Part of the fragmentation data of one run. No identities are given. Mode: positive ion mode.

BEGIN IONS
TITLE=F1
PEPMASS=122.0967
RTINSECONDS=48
122.098 97
105.072 100
END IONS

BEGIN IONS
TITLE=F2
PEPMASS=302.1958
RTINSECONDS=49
302.198 100
285.041 21
231.042 23
186.086 22
163.070 17
162.100 17
157.079 34
127.076 18
124.121 20
102.090 18
END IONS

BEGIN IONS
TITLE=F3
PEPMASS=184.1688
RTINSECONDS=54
184.170 100
166.985 22
155.104 27
128.105 24
119.089 23
116.100 25
115.047 34
113.968 24
102.091 36
95.025 24
END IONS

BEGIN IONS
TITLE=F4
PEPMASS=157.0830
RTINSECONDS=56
157.082 100
139.077 19
128.010 16
120.969 14
116.001 20
113.960 17
97.068 15
END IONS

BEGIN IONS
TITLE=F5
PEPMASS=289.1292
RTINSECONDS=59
271.095 57
267.999 53
264.943 67
244.149 45
230.079 100
201.117 47
198.087 71
171.042 49
170.082 61
120.084 45
END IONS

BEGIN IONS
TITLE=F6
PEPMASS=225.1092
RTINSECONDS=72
225.107 100
209.116 24
179.072 24
167.075 31
165.094 20
149.138 28
125.093 21
119.086 27
111.114 17
85.075 34
END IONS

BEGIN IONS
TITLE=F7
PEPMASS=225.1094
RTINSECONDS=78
225.107 80
210.054 27
208.021 12
207.143 10
191.106 28
189.057 18
183.116 16
159.965 13
114.091 100
99.044 27
END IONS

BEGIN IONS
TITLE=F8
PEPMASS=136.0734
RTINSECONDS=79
136.113 25
136.072 100
136.032 19
END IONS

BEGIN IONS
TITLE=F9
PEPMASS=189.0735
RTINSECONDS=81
189.073 58
171.062 31
170.072 36
146.059 100
145.073 42
144.173 48
144.082 44
135.113 53
118.066 72
111.047 52
END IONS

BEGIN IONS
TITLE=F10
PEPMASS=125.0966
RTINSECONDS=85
125.099 100
107.114 28
107.088 34
106.994 24
89.942 14
END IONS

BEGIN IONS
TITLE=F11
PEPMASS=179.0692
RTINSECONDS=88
179.073 100
173.017 72
159.035 72
143.996 81
125.076 53
124.060 72
117.057 75
END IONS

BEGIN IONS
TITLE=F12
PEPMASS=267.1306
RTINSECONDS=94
267.134 100
249.125 20
249.091 15
249.065 27
210.990 22
209.082 20
183.101 41
151.117 20
135.088 24
114.087 17
END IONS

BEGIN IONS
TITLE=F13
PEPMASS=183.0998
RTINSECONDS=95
183.099 100
166.090 6
165.097 7
159.967 10
159.948 6
148.977 6
135.118 7
95.050 8
93.069 16
84.963 6
END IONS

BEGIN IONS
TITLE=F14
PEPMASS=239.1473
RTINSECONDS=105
221.071 80
218.040 89
179.068 66
163.077 71
136.109 57
133.094 60
133.075 80
119.078 63
107.067 86
97.065 100
END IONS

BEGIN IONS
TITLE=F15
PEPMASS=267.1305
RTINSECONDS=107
267.132 100
263.025 20
209.120 20
208.133 18
182.013 32
181.058 27
179.113 26
157.040 17
145.049 30
102.947 18
END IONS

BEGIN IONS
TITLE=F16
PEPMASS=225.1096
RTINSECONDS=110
225.108 100
209.144 25
200.964 19
184.956 19
184.101 27
183.092 26
182.984 20
166.129 24
159.968 31
99.082 23
END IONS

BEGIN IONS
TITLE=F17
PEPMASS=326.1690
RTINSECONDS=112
326.172 100
316.105 27
308.154 22
264.176 34
247.122 24
223.070 28
211.109 26
183.103 25
156.083 24
123.053 22
END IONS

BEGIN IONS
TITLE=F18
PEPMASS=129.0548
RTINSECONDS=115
129.057 87
101.024 100
END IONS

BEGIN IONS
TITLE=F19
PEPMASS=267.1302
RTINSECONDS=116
267.132 100
224.124 10
221.155 15
193.079 11
191.103 11
189.128 10
183.103 13
170.997 12
151.109 11
143.034 15
END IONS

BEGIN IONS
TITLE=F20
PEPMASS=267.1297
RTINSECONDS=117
267.132 100
249.121 8
233.151 8
225.106 10
222.107 8
207.097 8
181.044 8
151.116 8
123.043 9
109.101 10
END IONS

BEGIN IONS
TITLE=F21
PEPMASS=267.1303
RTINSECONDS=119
267.127 100
248.148 16
233.094 18
223.134 28
209.119 22
179.000 22
165.093 16
162.093 20
120.097 19
120.077 22
END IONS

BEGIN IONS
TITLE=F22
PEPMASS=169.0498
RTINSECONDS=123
169.052 100
153.069 26
151.110 23
151.073 22
126.031 26
111.007 21
109.069 20
109.029 28
93.072 28
91.055 19
END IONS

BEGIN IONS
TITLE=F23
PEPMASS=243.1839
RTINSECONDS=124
243.185 46
225.151 38
201.145 24
183.101 31
179.102 25
153.091 26
133.063 27
132.029 24
102.093 100
99.042 29
END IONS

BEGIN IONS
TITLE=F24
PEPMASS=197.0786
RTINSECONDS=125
197.076 100
193.040 20
157.072 21
155.121 12
142.998 13
135.037 12
123.059 12
111.078 12
83.014 14
END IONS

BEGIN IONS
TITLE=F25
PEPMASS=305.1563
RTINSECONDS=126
305.156 100
300.156 22
269.136 15
227.176 18
227.096 14
190.141 16
161.063 13
137.116 17
137.063 16
129.103 20
END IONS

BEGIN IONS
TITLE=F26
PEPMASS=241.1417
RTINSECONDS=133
241.140 100
225.150 43
207.128 24
197.136 36
193.117 25
179.144 30
145.099 25
143.003 25
96.054 23
91.054 25
END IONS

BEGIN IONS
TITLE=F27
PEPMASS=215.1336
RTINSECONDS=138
215.137 100
197.131 11
181.086 12
156.107 11
155.110 20
152.071 11
143.096 12
140.044 14
139.080 11
125.100 12
END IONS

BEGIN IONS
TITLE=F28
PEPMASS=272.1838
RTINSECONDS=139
272.182 100
258.177 18
256.076 17
209.048 16
207.140 16
203.056 16
193.068 17
175.112 17
152.095 17
133.068 22
END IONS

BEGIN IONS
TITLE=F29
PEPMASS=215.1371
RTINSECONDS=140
215.136 100
199.095 32
168.104 26
155.102 30
137.098 21
137.051 21
136.081 24
134.014 22
105.073 21
95.060 25
END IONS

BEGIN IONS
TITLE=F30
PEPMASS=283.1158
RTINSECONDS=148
283.114 100
281.135 26
268.079 24
267.153 26
265.140 48
259.032 24
240.117 26
189.093 37
183.106 24
101.118 23
END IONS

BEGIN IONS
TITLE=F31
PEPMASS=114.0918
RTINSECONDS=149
114.092 100
96.084 10
END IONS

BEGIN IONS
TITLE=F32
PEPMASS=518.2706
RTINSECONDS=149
507.555 28
458.241 56
413.661 25
245.155 24
244.117 100
222.149 23
184.042 28
179.101 24
129.103 25
123.112 27
END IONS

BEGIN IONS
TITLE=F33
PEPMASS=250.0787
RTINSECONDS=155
250.079 100
233.116 26
227.104 28
193.065 81
191.108 28
188.070 27
184.053 32
175.042 29
148.048 27
108.050 26
END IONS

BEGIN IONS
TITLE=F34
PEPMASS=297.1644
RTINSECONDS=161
297.167 100
282.117 28
281.142 35
279.159 30
279.025 28
217.123 28
209.085 37
200.076 29
185.059 28
133.100 28
END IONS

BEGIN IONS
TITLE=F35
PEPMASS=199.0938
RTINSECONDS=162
199.095 100
180.078 8
178.048 12
167.070 9
156.097 9
143.034 9
121.099 8
121.063 8
101.062 10
97.062 9
END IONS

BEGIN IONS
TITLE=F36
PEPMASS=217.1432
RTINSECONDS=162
217.145 100
201.117 29
201.091 25
188.032 34
183.100 33
174.060 28
139.117 25
136.085 27
128.012 28
95.102 33
END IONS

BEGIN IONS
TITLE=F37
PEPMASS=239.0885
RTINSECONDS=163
239.089 100
223.091 6
222.119 6
217.064 6
199.099 7
195.090 5
163.068 8
153.086 5
119.084 5
99.048 8
END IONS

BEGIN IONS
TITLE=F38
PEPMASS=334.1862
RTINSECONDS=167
334.188 100
332.033 7
299.193 7
297.131 6
228.120 6
223.011 6
199.103 6
167.078 7
149.060 9
123.046 6
END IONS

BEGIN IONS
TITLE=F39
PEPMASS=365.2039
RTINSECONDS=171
365.205 100
347.199 35
333.135 23
258.097 20
243.074 19
168.074 23
167.134 20
167.071 62
153.059 20
113.088 22
END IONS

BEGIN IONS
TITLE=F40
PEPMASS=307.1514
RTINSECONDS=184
307.149 100
305.138 12
291.097 21
265.147 8
262.188 8
245.092 9
181.092 8
172.072 9
171.078 10
159.122 9
END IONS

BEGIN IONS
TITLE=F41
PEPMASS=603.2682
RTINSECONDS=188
417.179 22
416.172 17
415.165 100
307.157 20
265.101 25
263.080 34
245.073 43
227.058 34
209.042 24
181.052 20
END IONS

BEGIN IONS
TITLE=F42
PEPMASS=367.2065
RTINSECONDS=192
367.209 100
365.185 22
365.156 21
350.145 21
249.094 21
227.065 21
193.099 21
181.136 23
135.093 21
131.084 21
END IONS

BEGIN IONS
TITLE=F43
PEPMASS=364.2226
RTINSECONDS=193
364.221 100
267.081 41
248.141 41
236.098 40
230.136 42
203.079 40
202.102 41
156.105 35
140.148 45
99.048 33
END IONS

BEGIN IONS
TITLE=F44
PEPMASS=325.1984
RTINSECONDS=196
325.197 100
295.135 29
287.039 29
181.053 49
163.078 46
137.058 65
133.064 41
114.091 49
101.057 27
99.044 26
END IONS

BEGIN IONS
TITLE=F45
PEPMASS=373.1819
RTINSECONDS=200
373.181 100
371.158 20
331.130 16
293.145 17
280.161 22
265.087 20
256.066 16
245.140 19
187.119 16
123.119 27
END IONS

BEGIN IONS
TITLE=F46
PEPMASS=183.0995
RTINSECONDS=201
183.098 100
165.089 42
165.068 25
156.136 18
140.995 22
139.110 24
137.135 24
125.062 21
119.082 27
77.005 35
END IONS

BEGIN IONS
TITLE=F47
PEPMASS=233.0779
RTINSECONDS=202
233.082 100
231.133 21
217.105 23
215.120 20
212.087 20
203.115 21
153.094 24
113.064 26
109.027 27
96.088 19
END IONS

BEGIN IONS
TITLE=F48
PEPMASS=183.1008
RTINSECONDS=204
183.098 100
165.132 21
165.094 22
156.140 35
144.048 28
137.060 25
131.974 31
127.077 22
111.118 21
111.078 19
END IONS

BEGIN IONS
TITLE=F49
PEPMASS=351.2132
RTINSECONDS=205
351.215 100
335.176 18
319.161 20
295.153 30
277.111 23
240.111 21
235.115 18
209.137 18
120.082 17
107.086 23
END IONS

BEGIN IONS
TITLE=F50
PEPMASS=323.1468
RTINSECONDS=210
323.148 100
289.128 13
279.082 14
275.157 12
223.104 16
222.107 12
215.115 13
209.076 12
149.138 16
107.089 13
END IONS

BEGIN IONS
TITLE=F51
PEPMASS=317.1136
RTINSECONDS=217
291.037 89
249.030 91
201.008 69
185.041 81
182.995 72
158.997 64
152.984 73
132.023 59
108.052 58
107.052 100
END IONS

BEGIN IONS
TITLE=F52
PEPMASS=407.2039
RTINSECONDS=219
407.205 100
405.236 12
391.221 14
304.130 12
267.075 13
265.136 13
252.137 13
245.140 12
233.128 11
191.077 12
END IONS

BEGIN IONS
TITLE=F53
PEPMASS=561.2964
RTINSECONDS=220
561.301 100
440.673 18
411.265 12
301.078 13
277.147 12
275.125 14
261.136 13
254.082 12
246.155 15
87.043 12
END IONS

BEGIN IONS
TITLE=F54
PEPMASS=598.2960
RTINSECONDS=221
598.300 37
596.351 13
595.336 13
375.173 15
287.141 13
211.089 12
184.074 100
167.070 19
125.095 12
115.075 12
END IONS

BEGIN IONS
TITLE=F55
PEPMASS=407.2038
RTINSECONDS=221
407.206 100
405.191 20
391.259 14
389.258 13
251.127 66
238.104 13
227.131 17
199.137 14
161.104 14
108.085 13
END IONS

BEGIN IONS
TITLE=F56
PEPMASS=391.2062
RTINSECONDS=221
391.207 100
389.246 34
373.190 37
372.254 29
371.218 23
264.079 25
203.150 23
189.099 23
182.129 24
113.063 21
END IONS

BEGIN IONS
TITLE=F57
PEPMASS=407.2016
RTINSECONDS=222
407.205 100
405.247 30
405.187 34
404.707 23
373.174 28
293.135 50
251.124 40
249.113 22
245.134 32
91.051 22
END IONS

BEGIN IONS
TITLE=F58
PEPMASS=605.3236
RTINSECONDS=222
605.326 100
580.185 16
450.204 13
305.155 17
222.122 11
204.139 16
129.103 13
107.085 12
101.062 12
87.043 12
END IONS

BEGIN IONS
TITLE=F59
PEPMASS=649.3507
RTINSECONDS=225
649.352 100
647.180 43
635.354 24
626.177 25
571.169 24
517.262 43
343.166 27
335.186 39
233.080 31
210.109 24
END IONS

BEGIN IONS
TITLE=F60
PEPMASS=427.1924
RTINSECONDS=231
427.195 100
425.234 24
281.100 18
267.122 27
223.131 20
203.152 18
195.139 22
189.113 26
163.082 18
156.136 18
END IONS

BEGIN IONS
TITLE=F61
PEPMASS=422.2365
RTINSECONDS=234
363.215 71
267.160 75
245.141 79
243.125 100
227.130 83
199.120 67
193.085 67
187.098 63
172.070 77
109.069 67
END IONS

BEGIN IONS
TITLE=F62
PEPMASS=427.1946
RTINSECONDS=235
427.195 100
425.215 68
416.227 23
380.149 23
290.115 27
287.151 24
271.165 23
189.118 24
183.109 25
155.114 25
END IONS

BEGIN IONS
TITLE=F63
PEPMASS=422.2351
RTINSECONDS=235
420.198 89
387.212 71
385.218 98
328.216 80
251.287 71
251.154 80
227.136 100
217.147 68
214.103 66
76.042 91
END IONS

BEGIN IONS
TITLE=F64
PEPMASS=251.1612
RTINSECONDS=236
251.159 100
220.115 33
215.150 16
209.082 17
191.075 19
151.109 24
147.100 16
142.097 20
109.064 25
76.040 23
END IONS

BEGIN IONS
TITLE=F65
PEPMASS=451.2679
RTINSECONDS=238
451.265 100
449.252 70
356.256 18
347.181 27
252.123 17
251.164 17
247.133 16
204.090 18
159.080 17
112.086 18
END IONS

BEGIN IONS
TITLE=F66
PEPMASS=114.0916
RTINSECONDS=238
114.092 100
105.520 13
END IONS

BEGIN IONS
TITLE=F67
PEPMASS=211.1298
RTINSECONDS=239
211.129 100
209.074 24
195.124 24
193.126 23
138.102 27
135.116 26
133.103 32
124.084 21
94.036 29
93.070 32
END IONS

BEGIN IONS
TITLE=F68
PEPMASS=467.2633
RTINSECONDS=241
467.264 100
465.277 39
449.264 34
431.267 25
407.193 22
251.159 24
251.128 50
218.146 23
173.129 22
145.040 21
END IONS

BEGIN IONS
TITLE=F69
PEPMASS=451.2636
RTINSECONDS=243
451.266 100
449.249 19
431.264 22
393.228 38
339.124 18
335.185 40
228.127 16
227.125 20
209.081 30
107.065 17
END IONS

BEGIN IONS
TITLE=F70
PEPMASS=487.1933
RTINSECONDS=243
485.242 21
431.241 15
361.148 13
326.151 29
325.146 100
291.184 21
245.144 13
188.084 14
141.083 13
79.063 16
END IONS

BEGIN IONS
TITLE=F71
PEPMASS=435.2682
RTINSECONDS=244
435.273 62
433.217 24
402.213 23
401.216 100
383.207 35
245.137 92
231.122 84
227.131 72
175.097 37
154.099 22
END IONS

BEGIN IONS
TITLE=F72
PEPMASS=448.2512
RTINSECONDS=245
430.270 60
414.225 70
413.214 60
393.226 79
335.180 67
317.200 63
275.206 100
245.128 89
194.157 60
189.118 95
END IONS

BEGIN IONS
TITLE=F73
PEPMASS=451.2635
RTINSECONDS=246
451.269 100
449.686 23
449.250 54
433.220 30
335.182 32
309.166 33
283.109 23
227.134 25
145.105 22
80.051 22
END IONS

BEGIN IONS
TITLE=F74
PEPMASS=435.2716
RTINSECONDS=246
435.274 100
433.284 29
433.252 27
433.220 20
401.215 76
383.205 23
245.136 24
213.108 42
189.101 19
99.046 17
END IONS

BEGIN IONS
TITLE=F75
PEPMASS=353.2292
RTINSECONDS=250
353.230 100
351.217 17
337.209 13
327.682 17
299.204 14
248.080 14
199.103 15
182.124 13
163.150 14
153.047 12
END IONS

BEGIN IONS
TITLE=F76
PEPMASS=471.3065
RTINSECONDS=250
471.306 100
469.245 69
417.277 35
401.269 27
329.675 27
231.131 31
216.045 32
203.136 27
191.106 37
169.081 27
END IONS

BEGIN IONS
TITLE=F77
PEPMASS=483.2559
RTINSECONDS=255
483.262 100
481.275 52
395.193 31
345.155 32
337.114 29
289.119 29
281.099 30
261.168 30
209.106 36
142.098 31
END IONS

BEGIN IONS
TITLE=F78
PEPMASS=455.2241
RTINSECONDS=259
455.226 100
421.263 5
421.218 6
407.231 6
267.121 8
245.139 6
239.085 6
223.133 9
211.090 13
111.079 6
END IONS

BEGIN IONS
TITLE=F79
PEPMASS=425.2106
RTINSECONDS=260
423.234 100
423.161 56
389.256 54
387.187 75
317.164 61
197.112 54
181.130 53
180.097 54
155.071 56
131.081 54
END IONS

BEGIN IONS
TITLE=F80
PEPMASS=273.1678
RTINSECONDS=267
261.094 24
255.159 100
227.132 49
227.107 26
209.117 53
191.106 26
174.048 29
133.061 33
125.123 23
112.051 31
END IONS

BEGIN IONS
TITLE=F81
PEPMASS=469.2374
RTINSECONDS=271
469.239 100
467.294 14
467.230 26
427.660 14
388.704 13
283.170 13
259.154 12
235.154 17
139.073 13
109.038 13
END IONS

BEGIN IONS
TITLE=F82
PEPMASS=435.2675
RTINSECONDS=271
435.271 100
433.254 14
433.218 22
379.187 13
359.188 12
246.186 12
232.086 11
181.083 11
111.081 13
95.085 12
END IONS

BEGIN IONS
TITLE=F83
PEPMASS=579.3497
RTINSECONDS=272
579.348 100
577.341 52
577.277 31
387.241 40
385.202 35
377.231 35
363.693 32
250.158 36
179.055 33
83.112 32
END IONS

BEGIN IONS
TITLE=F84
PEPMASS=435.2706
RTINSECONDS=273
435.272 100
388.202 16
273.154 15
239.110 15
211.095 18
206.182 19
191.104 15
153.067 16
95.052 19
91.055 16
END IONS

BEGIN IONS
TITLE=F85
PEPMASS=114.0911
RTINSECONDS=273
114.093 100
107.081 18
END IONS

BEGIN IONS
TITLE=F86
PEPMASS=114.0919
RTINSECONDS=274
114.092 100
95.054 17
END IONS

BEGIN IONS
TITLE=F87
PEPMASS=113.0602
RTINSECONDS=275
113.060 100
112.074 15
112.050 27
END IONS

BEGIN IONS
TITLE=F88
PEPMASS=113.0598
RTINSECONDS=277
113.058 100
95.083 27
END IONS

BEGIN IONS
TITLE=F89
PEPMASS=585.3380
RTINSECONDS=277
585.342 47
583.359 29
583.314 25
569.267 25
270.130 22
255.162 22
216.123 100
193.102 20
185.116 20
91.057 23
END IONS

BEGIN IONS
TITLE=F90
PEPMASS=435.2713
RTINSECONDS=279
435.273 100
433.258 17
293.183 19
245.127 16
231.132 17
229.147 16
217.141 16
211.132 16
195.105 16
125.099 22
END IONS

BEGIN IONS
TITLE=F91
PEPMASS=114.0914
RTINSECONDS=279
114.092 100
96.080 17
END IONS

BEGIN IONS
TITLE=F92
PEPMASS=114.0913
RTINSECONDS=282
114.185 5
114.092 100
END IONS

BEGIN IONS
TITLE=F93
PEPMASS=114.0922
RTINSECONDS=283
114.091 100
97.082 17
END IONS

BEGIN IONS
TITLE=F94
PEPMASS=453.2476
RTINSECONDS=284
453.242 100
451.262 25
451.173 24
417.208 18
315.248 20
238.199 20
232.170 21
211.091 18
183.100 21
156.077 18
END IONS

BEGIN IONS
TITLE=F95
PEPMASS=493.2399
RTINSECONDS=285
493.240 100
491.291 14
459.322 10
357.212 10
237.131 12
172.143 10
171.112 10
161.136 11
141.093 11
109.099 10
END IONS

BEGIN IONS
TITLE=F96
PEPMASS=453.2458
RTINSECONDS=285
453.242 100
451.263 48
451.194 34
451.054 22
417.263 33
335.187 21
185.130 28
163.119 23
123.044 21
98.040 20
END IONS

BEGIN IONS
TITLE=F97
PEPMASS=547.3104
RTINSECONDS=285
530.299 43
529.305 69
511.296 41
383.208 40
373.228 55
359.211 62
245.143 38
227.128 62
213.115 100
189.109 52
END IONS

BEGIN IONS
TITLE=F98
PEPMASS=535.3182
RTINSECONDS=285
535.319 100
533.348 32
533.311 33
533.282 34
518.316 29
421.250 26
286.163 25
251.130 24
187.151 26
97.062 29
END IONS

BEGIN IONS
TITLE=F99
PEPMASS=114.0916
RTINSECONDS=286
114.490 7
114.343 6
114.137 17
114.092 100
END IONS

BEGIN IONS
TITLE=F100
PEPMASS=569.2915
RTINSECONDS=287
569.293 100
567.334 13
566.377 14
526.259 13
395.199 18
383.182 18
367.179 14
333.198 13
227.128 17
143.108 12
END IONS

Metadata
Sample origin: Homo sapiens
MS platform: maXis
Time: Week 10
Method: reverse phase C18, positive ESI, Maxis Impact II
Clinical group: healthy
Material: skin swab, upper back
Dataset: Lululemon clothes study
MassIVE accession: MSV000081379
